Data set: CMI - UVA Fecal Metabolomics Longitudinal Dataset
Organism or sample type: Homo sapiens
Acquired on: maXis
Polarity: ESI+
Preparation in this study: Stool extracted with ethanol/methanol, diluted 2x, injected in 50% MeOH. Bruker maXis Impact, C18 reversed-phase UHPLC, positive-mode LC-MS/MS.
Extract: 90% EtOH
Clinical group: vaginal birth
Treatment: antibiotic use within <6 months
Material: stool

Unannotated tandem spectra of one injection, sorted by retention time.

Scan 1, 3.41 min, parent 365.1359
91.0532 169
99.0437 134
107.0835 141
110.0945 95
123.0831 111
131.0856 96
135.1165 100
157.0766 122
189.1301 114
251.1288 96
304.2019 103
363.1843 205
363.2636 114
365.1379 999

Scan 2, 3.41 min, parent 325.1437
107.0858 184
117.0701 237
133.0624 201
146.0375 366
149.0615 239
156.0100 195
178.0624 311
179.0702 231
199.0742 179
237.0304 176
323.1800 418
323.2202 267
323.2646 286
325.1461 999

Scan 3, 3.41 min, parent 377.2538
125.0948 550
143.1055 352
149.0604 772
160.1155 262
217.1414 999
223.1510 250
257.1519 271
267.1965 291
339.2337 344
340.2328 236
357.2424 446
359.2427 996
360.2432 370
375.1834 355

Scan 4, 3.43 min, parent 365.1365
99.0439 86
105.0331 114
107.0833 74
109.0621 78
120.0809 81
138.0932 81
142.1587 66
151.1115 66
194.1252 95
251.1592 84
346.2335 69
363.2137 121
363.2693 156
365.1375 999

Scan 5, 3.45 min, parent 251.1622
123.0420 75
128.0622 42
134.0465 152
135.0326 38
149.9959 47
165.0227 76
167.0262 71
182.0494 999
183.0515 197
184.0423 64
192.1137 39
194.0509 71
234.1795 42
251.1591 714

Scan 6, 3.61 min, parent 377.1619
105.0333 59
121.0650 76
144.0916 72
160.9872 60
178.9993 121
197.0118 144
197.0806 223
206.0885 121
215.0214 101
258.1039 999
259.1095 70
333.1952 65
375.1864 65
375.2128 60

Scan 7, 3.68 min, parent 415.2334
79.0532 140
86.0951 151
97.1004 345
109.1026 303
125.0952 307
171.1003 204
177.1260 213
189.1115 319
227.1240 313
227.1797 136
235.1353 140
398.1971 138
413.2562 143
415.2317 999

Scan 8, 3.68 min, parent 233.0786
81.0689 69
122.0816 69
132.0869 66
144.0616 102
147.1172 87
150.1157 85
170.0678 91
181.0382 102
188.0836 102
212.1897 69
217.1393 91
224.1224 73
224.2127 104
233.0796 999

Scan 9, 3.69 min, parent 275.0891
86.0960 168
97.0385 117
99.0819 130
107.0451 126
125.0967 104
139.1119 177
141.0916 97
153.0226 139
161.0957 108
188.0592 124
197.0291 119
200.1967 115
250.1377 104
275.0908 999

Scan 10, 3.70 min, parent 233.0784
105.0329 71
119.0661 68
123.0791 95
125.0935 100
166.0681 99
172.1115 76
189.0070 63
193.0839 65
193.1719 71
198.0091 60
205.1253 82
211.1842 94
221.1194 86
233.0794 999

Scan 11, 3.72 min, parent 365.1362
133.0986 103
134.0961 88
236.2018 54
238.2148 63
241.1371 56
245.1307 53
276.1943 52
308.1759 55
345.2172 56
346.2734 212
363.1735 85
363.2116 123
363.3033 54
365.1392 999

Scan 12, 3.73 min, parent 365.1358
81.0702 105
95.0564 76
182.1275 60
183.1015 78
195.1490 107
219.1819 76
237.2293 98
262.1817 81
302.2213 66
320.1295 78
346.2709 159
363.1458 60
363.2115 98
365.1378 999

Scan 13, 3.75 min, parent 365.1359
119.0846 90
123.0823 83
124.0763 116
157.1021 67
167.0838 81
195.1487 134
326.7404 76
345.2033 75
346.2385 69
346.2707 167
363.2084 90
363.2694 68
363.2957 69
365.1382 999

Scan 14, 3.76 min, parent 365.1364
135.0783 84
151.0368 65
160.9933 83
161.1351 69
163.1195 90
203.1161 79
205.1428 97
234.1853 72
248.1395 71
254.1527 103
270.2110 69
346.2765 134
363.2160 83
365.1369 999

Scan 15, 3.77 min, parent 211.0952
77.0366 110
81.0336 35
84.9605 35
99.0436 40
105.0336 510
106.0365 98
107.0810 37
113.0578 37
135.1172 40
149.0594 999
167.0656 42
169.0755 84
193.0781 45
197.0729 44

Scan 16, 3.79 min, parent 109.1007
81.0688 42
87.0035 113
96.0090 101
96.1220 25
107.0865 29
109.1011 999

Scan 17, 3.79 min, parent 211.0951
83.0860 66
95.0479 137
99.0463 57
105.0333 234
105.0689 76
144.0102 44
149.0597 999
150.0634 57
151.1119 45
153.0214 67
155.1088 64
161.0085 45
169.0224 47
179.0508 55

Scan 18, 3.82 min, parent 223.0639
101.0584 143
105.0351 178
134.0974 200
189.0253 194
191.0003 690
192.0053 194
206.1879 216
207.0318 786
208.0301 283
209.0137 541
209.0338 229
210.0162 150
215.0339 239
223.0658 999

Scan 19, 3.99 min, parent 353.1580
105.0333 39
105.0688 39
109.1021 35
121.1025 36
138.0629 34
147.1168 35
152.0359 35
214.1066 44
273.1822 35
334.3008 37
335.2461 36
351.2133 141
351.3067 39
353.1579 999

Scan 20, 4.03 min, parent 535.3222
133.1021 197
184.0740 268
191.1060 239
193.1293 235
243.1144 200
272.0789 216
283.1305 226
335.1865 258
374.3023 354
519.3801 210
520.3247 219
533.2286 210
533.3162 699
535.3267 999

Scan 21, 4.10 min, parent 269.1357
83.0836 107
85.0954 100
93.0681 140
95.0839 65
118.0410 57
121.0663 57
123.0825 76
128.0502 70
165.0957 57
184.0024 70
205.0442 76
205.1927 70
254.2475 350
269.1389 999

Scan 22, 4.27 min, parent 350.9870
93.0693 212
97.0867 155
110.0726 122
127.0767 115
139.0114 148
233.1524 134
272.9814 305
274.9745 353
332.2261 187
335.2332 136
348.9888 999
349.1978 378
349.2330 185
350.9881 551

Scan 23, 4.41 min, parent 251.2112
83.0824 105
86.9580 84
95.0770 102
98.9856 93
114.0932 88
122.0953 126
136.9310 100
138.1286 95
154.0350 95
192.1753 119
205.1441 93
211.1432 91
248.9840 133
251.2128 999

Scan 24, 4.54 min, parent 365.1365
83.0842 90
100.0728 85
105.0327 71
146.0930 85
161.0736 73
163.0731 62
164.1055 62
172.0774 71
173.1119 67
180.1013 96
210.2302 62
308.0446 62
319.7600 70
365.1374 999

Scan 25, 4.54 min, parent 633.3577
82.0719 156
117.0690 160
144.0885 160
165.0224 156
165.0649 208
213.0575 156
225.1184 192
239.1322 179
307.2474 169
320.1937 185
337.1015 160
411.2441 179
630.4628 176
633.3660 999

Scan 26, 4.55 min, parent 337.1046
335.2201 904
337.1059 999

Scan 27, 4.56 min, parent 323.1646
105.0690 239
107.0457 283
107.0842 180
133.0634 700
147.0794 180
151.0762 572
161.0578 985
176.0831 999
177.0907 191
185.0953 173
186.1019 243
189.0909 303
230.1320 203
323.1657 618

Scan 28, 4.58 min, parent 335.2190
84.0799 39
149.0609 95
150.0651 91
151.0726 43
169.0497 46
188.1478 40
197.0972 40
216.9941 42
263.1340 56
264.1571 54
274.9628 40
277.2190 42
288.8957 40
335.2180 999

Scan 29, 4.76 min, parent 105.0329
77.0379 301
78.0414 17
81.0324 7
95.0486 117
105.0332 999

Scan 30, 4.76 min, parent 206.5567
81.0330 38
96.0552 45
104.9081 42
105.0326 999
106.0359 55
126.9817 42
160.9911 152
170.9978 43
179.0005 104
179.0444 33
191.1521 39
194.9629 33
195.0582 57
197.0135 205
